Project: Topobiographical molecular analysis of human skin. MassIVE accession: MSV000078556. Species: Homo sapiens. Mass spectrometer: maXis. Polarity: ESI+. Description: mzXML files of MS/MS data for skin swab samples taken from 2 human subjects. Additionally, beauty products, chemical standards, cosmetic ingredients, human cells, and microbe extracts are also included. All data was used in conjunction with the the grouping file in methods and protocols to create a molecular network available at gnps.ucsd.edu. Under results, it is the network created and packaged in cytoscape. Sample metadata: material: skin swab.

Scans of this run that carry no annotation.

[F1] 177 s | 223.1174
163.1294 100
214.1202 87
163.1114 50
209.0734 36
201.0762 33
123.0487 31
129.0189 31
110.0239 28
163.0282 28
161.9865 26
207.1342 26
122.0693 25
125.0547 25
221.0822 25

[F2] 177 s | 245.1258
125.0941 100
171.0995 76
227.1246 71
189.1096 54
135.0766 30
141.0875 26
219.0872 22
214.0806 19
223.0899 19
126.0984 17
209.1510 15
97.0997 15
193.0729 15
153.0856 14

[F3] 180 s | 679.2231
365.1323 100
337.1032 96
366.1370 59
600.1924 36
338.1036 20
307.1537 12
367.1696 12
600.6968 12
265.1020 11
367.1361 11
388.0450 11
367.2174 10
442.0966 9
635.1371 9

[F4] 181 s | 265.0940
205.0836 100
173.0576 86
190.0603 48
217.0835 46
115.0524 29
203.0671 23
145.0631 16
209.1162 16
174.0624 13
235.0939 12
156.0560 10
117.0690 9
249.1462 8
147.0418 8

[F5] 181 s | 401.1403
383.1456 100
217.0835 43
330.1058 42
331.1122 35
351.1155 34
167.0679 32
247.0966 27
384.1497 21
323.1236 21
205.0848 20
247.0737 19
208.0473 18
156.0528 18
371.1400 17

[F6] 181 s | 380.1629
248.1372 100
249.1400 20
150.0639 16
149.0557 12
143.1050 7
121.0621 6
292.0817 5
151.0685 5
137.1324 5
232.1189 5
310.0858 5
128.0587 4
321.1390 4
141.0905 4

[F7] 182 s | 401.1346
211.0922 100
383.1612 22
399.1870 12
384.1561 8
212.0987 8
217.0842 7
229.0857 6
247.0708 6
213.0987 6
331.1132 5
351.1082 5
271.0511 5
308.0604 5
219.0648 5

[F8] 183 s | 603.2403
415.1626 100
245.0673 36
263.0768 33
227.0564 28
209.0469 16
416.1644 15
433.1758 10
291.1197 8
417.1656 8
265.1054 7
181.0840 6
265.1412 6
395.2003 5
247.0638 5

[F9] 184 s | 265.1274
209.1146 100
231.1323 55
173.0558 46
245.0649 43
263.1245 42
217.0855 41
205.0809 40
190.0596 38
213.1290 37
249.1435 35
105.0718 31
184.0901 27
208.1287 26
227.0558 26

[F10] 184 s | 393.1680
246.0712 100
391.1770 75
195.1232 69
311.6720 65
177.0914 57
95.0457 55
112.9925 55
162.0657 55
252.0546 55
311.1773 55
271.0871 53
135.0426 51
149.0216 51
211.1252 51

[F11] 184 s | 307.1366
151.1149 100
305.1329 100
125.0935 96
135.0750 96
215.0898 93
226.1122 89
231.0931 89
249.1465 89
145.0451 85
204.0814 85
219.0942 85
273.1467 85
305.1812 85
137.0904 81

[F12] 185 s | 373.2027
211.1674 100
193.1567 28
135.1141 25
212.1693 21
175.1480 13
109.0999 12
209.1495 10
119.0849 6
213.1684 6
221.0791 5
137.0957 5
176.1472 5
161.0970 4
133.0985 4
